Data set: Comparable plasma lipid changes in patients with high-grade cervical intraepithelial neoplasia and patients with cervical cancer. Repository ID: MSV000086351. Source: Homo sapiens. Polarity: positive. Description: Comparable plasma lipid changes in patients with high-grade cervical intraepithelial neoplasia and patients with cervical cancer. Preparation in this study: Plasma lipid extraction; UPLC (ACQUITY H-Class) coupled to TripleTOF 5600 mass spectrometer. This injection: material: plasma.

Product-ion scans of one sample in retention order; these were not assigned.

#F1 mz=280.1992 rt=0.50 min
m/z, Relative
150.0272, 1.00
149.0234, 0.77
206.0853, 0.54
149.0269, 0.51
150.0220, 0.42
150.0306, 0.40
206.0954, 0.30
205.0886, 0.16
205.0805, 0.12

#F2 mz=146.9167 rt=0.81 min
m/z, Relative
146.9163, 1.00
146.9197, 0.90
102.9291, 0.16
62.0271, 0.05
64.9528, 0.05
64.9756, 0.05
81.0693, 0.05
84.0540, 0.05
84.0813, 0.05
87.0110, 0.05
91.0502, 0.05
100.1133, 0.05
102.9248, 0.05
104.0588, 0.05
118.0386, 0.05
119.0632, 0.05
130.0545, 0.05
132.0683, 0.05
145.0998, 0.05

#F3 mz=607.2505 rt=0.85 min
m/z, Relative
607.2596, 1.00
607.2491, 0.70
309.1192, 0.15
88.1095, 0.05
170.1239, 0.05
471.4302, 0.05
493.8174, 0.05
513.9879, 0.05
518.9488, 0.05
524.2375, 0.05
524.9948, 0.05
525.7559, 0.05
544.9282, 0.05

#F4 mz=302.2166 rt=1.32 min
m/z, Relative
285.1900, 1.00
88.1108, 0.65
165.1647, 0.65
200.9715, 0.65
241.9954, 0.65
285.2401, 0.65
285.2616, 0.65

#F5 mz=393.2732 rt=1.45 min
m/z, Relative
393.2709, 1.00
59.0623, 0.21
59.0666, 0.21
281.1603, 0.10
84.0916, 0.05
135.1253, 0.05
138.1028, 0.05
149.0251, 0.05
150.0307, 0.05
151.0257, 0.05
151.0361, 0.05
169.0553, 0.05
192.1025, 0.05
252.1758, 0.05
265.1638, 0.05
280.1567, 0.05

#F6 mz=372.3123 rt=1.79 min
m/z, Relative
372.3176, 1.00
372.3094, 0.78
268.0048, 0.09
355.1087, 0.09
71.0884, 0.04
88.1119, 0.04
295.1674, 0.04
313.1509, 0.04

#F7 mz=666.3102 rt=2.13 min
m/z, Relative
666.3107, 1.00
666.3033, 0.57
606.2880, 0.08
244.0963, 0.03
584.1964, 0.03
604.3240, 0.03
604.6575, 0.03

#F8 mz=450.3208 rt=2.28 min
m/z, Relative
450.3206, 1.00
433.2868, 0.54
433.2956, 0.54
433.2809, 0.40
433.3074, 0.33
59.0676, 0.20
173.1336, 0.20
255.2066, 0.20
59.0621, 0.13
327.2150, 0.13

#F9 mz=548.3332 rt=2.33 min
m/z, Relative
548.3373, 1.00
520.3434, 0.66
520.3370, 0.60
520.3305, 0.46
520.3209, 0.33
520.3596, 0.20
184.0744, 0.13
502.3405, 0.13
520.3015, 0.13

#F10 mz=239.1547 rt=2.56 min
m/z, Relative
239.1552, 1.00
133.0849, 0.29
89.0564, 0.15
133.0898, 0.15
197.0886, 0.15
84.0786, 0.10
197.1183, 0.05
197.1362, 0.05

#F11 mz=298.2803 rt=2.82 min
m/z, Relative
298.2786, 1.00
298.2835, 0.95
266.2551, 0.42
248.2399, 0.21
266.2505, 0.21
256.9613, 0.16
102.1293, 0.10
178.1671, 0.10

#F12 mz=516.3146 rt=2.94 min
m/z, Relative
516.3165, 1.00
516.3101, 0.52
105.1223, 0.05
250.8715, 0.05
415.1496, 0.05
433.2165, 0.05
439.0973, 0.05
443.2371, 0.05
445.3844, 0.05
454.8175, 0.05
484.0331, 0.05
498.3683, 0.05

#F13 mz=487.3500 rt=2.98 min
m/z, Relative
487.3536, 1.00
487.3474, 0.96
346.3286, 0.64
346.3339, 0.64
346.3391, 0.47
346.3234, 0.26
346.3497, 0.17
59.0667, 0.08
470.2422, 0.08
347.2469, 0.04
354.9827, 0.04

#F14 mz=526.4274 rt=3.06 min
m/z, Relative
526.4335, 1.00
526.4270, 0.42
509.3987, 0.19
327.1922, 0.08
524.7880, 0.08
105.1107, 0.04

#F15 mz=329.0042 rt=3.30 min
m/z, Relative
329.0040, 1.00
252.9973, 0.36
176.9921, 0.32
98.9868, 0.28
174.9903, 0.24
250.9989, 0.20
176.9846, 0.16
98.9812, 0.12
174.9866, 0.12

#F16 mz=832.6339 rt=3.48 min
m/z, Relative
832.6453, 1.00
832.6371, 0.97
832.6290, 0.86
177.1030, 0.03

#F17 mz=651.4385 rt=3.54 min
m/z, Relative
651.4325, 1.00
651.4397, 0.72
59.0623, 0.05
184.0845, 0.05
501.9869, 0.05
529.2712, 0.05
531.7836, 0.05
533.6326, 0.05
545.8135, 0.05
548.2324, 0.05
563.2606, 0.05
569.1879, 0.05
589.3078, 0.05
589.7126, 0.05
589.8395, 0.05

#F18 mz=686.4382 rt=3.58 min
m/z, Relative
686.4218, 1.00
686.4291, 0.94
686.4440, 0.90
686.4551, 0.49
686.4625, 0.43
686.1923, 0.28
686.2034, 0.17
686.2256, 0.14
686.1738, 0.14
686.3588, 0.11
686.5551, 0.11
686.5106, 0.07
686.5328, 0.04

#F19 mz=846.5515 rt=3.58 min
m/z, Relative
846.5613, 1.00
846.5449, 0.87
846.5531, 0.87
828.5414, 0.13
323.1920, 0.07
475.7567, 0.07
784.9870, 0.07
786.7733, 0.07

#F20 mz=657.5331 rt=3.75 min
m/z, Relative
657.5250, 1.00
657.5359, 0.53
524.3764, 0.10
640.5179, 0.10
59.0666, 0.05
424.2319, 0.05

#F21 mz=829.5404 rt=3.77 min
m/z, Relative
829.5296, 1.00
829.5458, 0.84
829.5377, 0.54
827.9026, 0.08
811.5158, 0.08
184.0748, 0.04

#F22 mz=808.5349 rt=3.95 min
m/z, Relative
808.5401, 1.00
808.5280, 0.46
546.3508, 0.34
546.3608, 0.26
546.3674, 0.26
546.3344, 0.19
547.3453, 0.12

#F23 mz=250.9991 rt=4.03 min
m/z, Relative
251.0012, 1.00
98.9855, 0.84
174.9941, 0.84
117.0934, 0.65
250.9967, 0.65
59.0514, 0.48
98.9883, 0.48
57.0332, 0.32
128.9498, 0.32
233.1821, 0.32

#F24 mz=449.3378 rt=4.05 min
m/z, Relative
449.3403, 1.00
449.3344, 0.91
59.0613, 0.23
343.0066, 0.04
348.1967, 0.04
360.9989, 0.04
388.9723, 0.04

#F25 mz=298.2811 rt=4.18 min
m/z, Relative
298.2810, 1.00
248.2443, 0.33
266.2574, 0.28
256.9590, 0.22
266.2528, 0.22
248.2510, 0.17
210.1945, 0.11
266.2482, 0.11
266.2643, 0.11
270.2190, 0.05
280.1918, 0.05
281.1931, 0.05
282.0586, 0.05

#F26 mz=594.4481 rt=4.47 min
m/z, Relative
594.4414, 1.00
594.4517, 0.73
585.9359, 0.12
279.2368, 0.08
536.4056, 0.08
577.4916, 0.08
59.0590, 0.04

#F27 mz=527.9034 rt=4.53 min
m/z, Relative
527.9029, 1.00
519.3901, 0.19
519.4030, 0.16
519.8828, 0.10
133.0848, 0.06
519.3707, 0.06
59.0600, 0.03

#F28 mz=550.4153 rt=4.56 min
m/z, Relative
550.4144, 1.00
541.9055, 0.20
200.1294, 0.13
541.8989, 0.13
88.1190, 0.07

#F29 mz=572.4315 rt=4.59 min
m/z, Relative
572.4303, 1.00
563.9098, 0.22
564.4166, 0.13
59.0611, 0.04

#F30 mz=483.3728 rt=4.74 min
m/z, Relative
483.3748, 1.00
483.3685, 0.80
474.8608, 0.36
474.8731, 0.20
59.0646, 0.08
466.3523, 0.08
474.8454, 0.08
475.3505, 0.08

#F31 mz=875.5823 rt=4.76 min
m/z, Relative
875.5792, 1.00
507.3607, 0.14
857.5659, 0.14
316.1925, 0.07

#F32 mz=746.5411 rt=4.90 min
m/z, Relative
746.5408, 1.00
746.5485, 0.80
728.5184, 0.20
728.5375, 0.20
728.5452, 0.15
729.5714, 0.10
59.0654, 0.05

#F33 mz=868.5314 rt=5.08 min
m/z, Relative
868.5336, 1.00
868.5419, 0.84
850.6016, 0.12
850.5521, 0.06

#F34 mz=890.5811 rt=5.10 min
m/z, Relative
890.5687, 1.00
890.5771, 0.84
890.5897, 0.52
652.4364, 0.10
872.5304, 0.10
184.1568, 0.05
807.5783, 0.05

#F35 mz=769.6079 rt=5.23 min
m/z, Relative
769.6081, 1.00
769.6003, 0.84
738.7319, 0.08
205.0741, 0.04

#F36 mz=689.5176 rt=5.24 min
m/z, Relative
689.5112, 1.00
689.5223, 0.58
689.4852, 0.55
689.5001, 0.52
689.5334, 0.41
689.4741, 0.14
689.4110, 0.10
689.8971, 0.10
689.5854, 0.07
689.8117, 0.07
689.9824, 0.07
689.9936, 0.07
689.7598, 0.03

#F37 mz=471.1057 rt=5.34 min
m/z, Relative
471.1017, 1.00
111.1155, 0.05
330.9183, 0.05
369.0131, 0.05
393.9706, 0.05
411.1830, 0.05
416.1976, 0.05
426.7207, 0.05
426.8988, 0.05
426.9484, 0.05
427.0156, 0.05

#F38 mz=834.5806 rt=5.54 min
m/z, Relative
834.5820, 1.00
816.5535, 0.09

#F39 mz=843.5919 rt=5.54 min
m/z, Relative
843.5983, 1.00
843.5859, 0.95
825.5858, 0.27
825.5939, 0.27
825.5655, 0.22
825.5777, 0.22
807.5549, 0.13
807.5830, 0.13
825.5330, 0.09

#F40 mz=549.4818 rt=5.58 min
m/z, Relative
549.4751, 1.00
549.4818, 0.82
541.3974, 0.35
540.8945, 0.24

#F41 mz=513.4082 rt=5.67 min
m/z, Relative
513.4084, 1.00
513.4148, 0.85
504.8677, 0.09
59.0644, 0.05
89.0631, 0.05
451.0345, 0.05

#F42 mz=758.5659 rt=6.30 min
m/z, Relative
758.5660, 1.00
758.5738, 0.78
740.5521, 0.27
740.5674, 0.22
740.5367, 0.14
740.5290, 0.09

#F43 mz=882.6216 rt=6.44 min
m/z, Relative
824.5518, 1.00
882.6234, 0.96
882.6108, 0.79
824.5640, 0.67
824.5721, 0.67
824.5802, 0.67
824.5356, 0.45
806.5764, 0.27

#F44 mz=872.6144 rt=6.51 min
m/z, Relative
872.6102, 1.00
872.6268, 0.46
814.5640, 0.36
814.5318, 0.31
814.5399, 0.27
814.5519, 0.22
796.5549, 0.14
814.5802, 0.14
780.5579, 0.09

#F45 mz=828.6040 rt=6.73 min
m/z, Relative
828.6093, 1.00
828.6011, 0.86
810.5895, 0.34
810.5975, 0.23
810.5694, 0.15
810.5613, 0.11
184.0730, 0.07

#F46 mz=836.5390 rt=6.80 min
m/z, Relative
836.5372, 1.00
836.5494, 0.68
818.5602, 0.16
774.7180, 0.10

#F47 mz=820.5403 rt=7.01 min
m/z, Relative
820.5471, 1.00
820.5349, 0.69
780.5579, 0.05
802.5516, 0.05

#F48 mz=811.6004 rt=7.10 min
m/z, Relative
811.5989, 1.00
811.6069, 0.62
793.6227, 0.19
793.5590, 0.12

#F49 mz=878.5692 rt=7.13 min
m/z, Relative
878.5670, 1.00
878.5754, 0.71
178.1214, 0.05

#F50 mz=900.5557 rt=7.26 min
m/z, Relative
900.5479, 1.00
900.5607, 0.70
623.5110, 0.56
623.4969, 0.43
883.5168, 0.43
883.5251, 0.43
623.4758, 0.34
623.5251, 0.26

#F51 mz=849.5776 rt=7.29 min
m/z, Relative
849.5792, 1.00
832.5623, 0.12
395.1267, 0.06

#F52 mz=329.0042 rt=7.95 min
m/z, Relative
329.0064, 1.00
329.0013, 0.88
174.9959, 0.23
253.0040, 0.23
174.9903, 0.20
252.9972, 0.17
98.9813, 0.15
174.9996, 0.15
252.9905, 0.15
250.9944, 0.12
176.9884, 0.09
287.9259, 0.06
176.9827, 0.06

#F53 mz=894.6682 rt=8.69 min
m/z, Relative
807.5701, 1.00
807.5782, 1.00
807.5541, 0.55
894.6714, 0.50
807.5260, 0.22
806.5667, 0.14

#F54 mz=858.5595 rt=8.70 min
m/z, Relative
807.5695, 1.00
807.5614, 0.80
807.5775, 0.64
807.5494, 0.40
807.5936, 0.40
858.5588, 0.40
858.5712, 0.25
805.0941, 0.10
800.6143, 0.10
807.5293, 0.10

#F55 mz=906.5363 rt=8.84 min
m/z, Relative
906.5308, 1.00
906.5435, 0.67
809.5788, 0.14
848.6071, 0.14
862.5176, 0.14
806.5866, 0.09

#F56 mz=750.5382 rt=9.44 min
m/z, Relative
750.5425, 1.00
750.5309, 0.66
609.5263, 0.08
609.5333, 0.08
609.5054, 0.06
740.5353, 0.04
748.1987, 0.04

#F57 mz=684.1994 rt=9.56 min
m/z, Relative
684.2007, 1.00
684.2081, 0.82
684.1934, 0.75
429.0909, 0.19
569.5331, 0.19
216.2767, 0.06

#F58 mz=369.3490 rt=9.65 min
m/z, Relative
369.3502, 1.00
135.1139, 0.10
215.1810, 0.10
285.2616, 0.10
287.2769, 0.10
59.0591, 0.05

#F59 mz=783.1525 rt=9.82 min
m/z, Relative
754.6089, 1.00
754.6205, 1.00
754.6400, 0.34
184.0766, 0.22

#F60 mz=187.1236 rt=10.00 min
m/z, Relative
187.1219, 1.00
145.0964, 0.40
88.0197, 0.20
104.9951, 0.13
169.9676, 0.13
55.0661, 0.07
58.0689, 0.07
101.1055, 0.07
103.0052, 0.07
104.9907, 0.07
127.0287, 0.07
